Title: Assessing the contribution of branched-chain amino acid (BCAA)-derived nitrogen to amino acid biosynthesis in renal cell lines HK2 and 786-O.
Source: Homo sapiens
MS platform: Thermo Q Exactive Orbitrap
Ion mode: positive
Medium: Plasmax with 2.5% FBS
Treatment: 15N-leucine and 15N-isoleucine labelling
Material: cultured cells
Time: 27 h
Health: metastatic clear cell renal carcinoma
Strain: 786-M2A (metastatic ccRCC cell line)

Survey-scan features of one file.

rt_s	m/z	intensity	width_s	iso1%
87	704.439	3.8e5	6	-
87	540.372	3.7e5	9	-
87	711.465	3.5e5	8	99
87	466.337	3.1e5	6	-
87	682.427	2.9e5	9	-
87	490.388	2.9e5	12	-
87	97.820	2.8e5	10	-
87	584.398	2.8e5	6	-
87	480.352	2.7e5	6	-
87	688.524	2.5e5	9	-
87	510.363	2.4e5	5	-
87	617.395	2.3e5	6	-
87	464.372	2.2e5	10	-
87	588.716	2.2e5	5	-
87	407.227	2.1e5	12	-
87	299.257	2.1e5	6	-
87	573.706	2.0e5	8	-
87	747.495	1.9e5	4	-
88	741.476	1.2e6	8	65
88	697.451	9.9e5	10	82
88	297.082	7.8e5	10	-
88	184.073	7.6e5	12	-
88	392.184	6.6e5	10	-
88	364.268	6.5e5	12	-
88	113.132	6.4e5	12	-
88	690.540	6.3e5	10	50
88	698.463	6.3e5	9	-
88	742.490	6.1e5	10	-
88	726.501	5.6e5	13	57
88	81.506	5.6e5	9	-
88	692.520	5.6e5	12	-
88	452.321	5.6e5	10	-
88	333.262	5.5e5	9	-
88	587.386	5.4e5	10	62
88	406.137	5.1e5	8	-
88	81.504	4.9e5	10	-
88	422.346	4.8e5	9	-
88	565.373	4.6e5	8	73
88	570.455	4.3e5	19	-
88	692.554	4.2e5	9	-
88	660.413	3.9e5	8	54
88	512.341	3.9e5	6	-
88	424.253	3.7e5	12	-
88	81.170	3.7e5	9	-
88	700.483	3.6e5	9	-
88	490.328	3.4e5	5	-
88	740.555	3.3e5	18	-
88	570.419	3.2e5	9	-
88	614.482	3.1e5	9	-
88	81.169	3.0e5	9	-
88	639.408	2.9e5	5	-
88	658.472	2.8e5	7	-
88	690.504	2.8e5	8	-
88	714.501	2.7e5	13	-
88	601.401	2.6e5	8	-
88	614.445	2.3e5	5	-
88	691.432	2.2e5	7	-
88	708.479	1.6e5	6	-
88	600.466	1.6e5	9	-
89	702.503	8.3e5	10	55
89	482.368	8.2e5	9	-
89	609.399	6.9e5	12	70
89	526.394	5.9e5	9	-
89	378.320	5.6e5	10	-
89	482.404	5.2e5	21	-
89	466.373	4.6e5	10	-
89	645.428	4.5e5	9	-
89	422.310	4.3e5	9	-
89	731.602	4.1e5	12	-
89	714.540	4.0e5	12	48
89	526.430	3.9e5	22	-
89	255.231	3.6e5	12	-
89	124.999	3.4e5	9	-
89	667.442	3.3e5	9	-
89	572.361	3.2e5	8	-
89	638.403	3.1e5	9	-
89	717.589	3.1e5	8	-
89	673.455	3.0e5	8	-
89	566.388	2.8e5	5	-
89	510.399	2.8e5	6	-
89	669.421	2.8e5	9	-
89	666.504	2.7e5	5	-
89	410.310	2.7e5	5	-
89	625.394	2.6e5	6	-
89	406.352	2.6e5	8	-
89	377.288	2.4e5	9	-
89	375.158	2.3e5	9	-
89	710.532	2.3e5	5	-
89	556.440	2.2e5	12	-
89	403.231	2.2e5	8	-
89	450.378	2.2e5	5	-
89	686.430	1.8e5	6	-
91	676.452	7.3e5	8	35
91	380.190	6.9e5	10	-
91	417.335	6.7e5	19	33
91	678.468	6.4e5	12	-
91	376.190	5.2e5	16	-
91	341.153	4.0e5	16	-
91	289.237	3.7e5	9	-
91	338.253	3.7e5	5	-
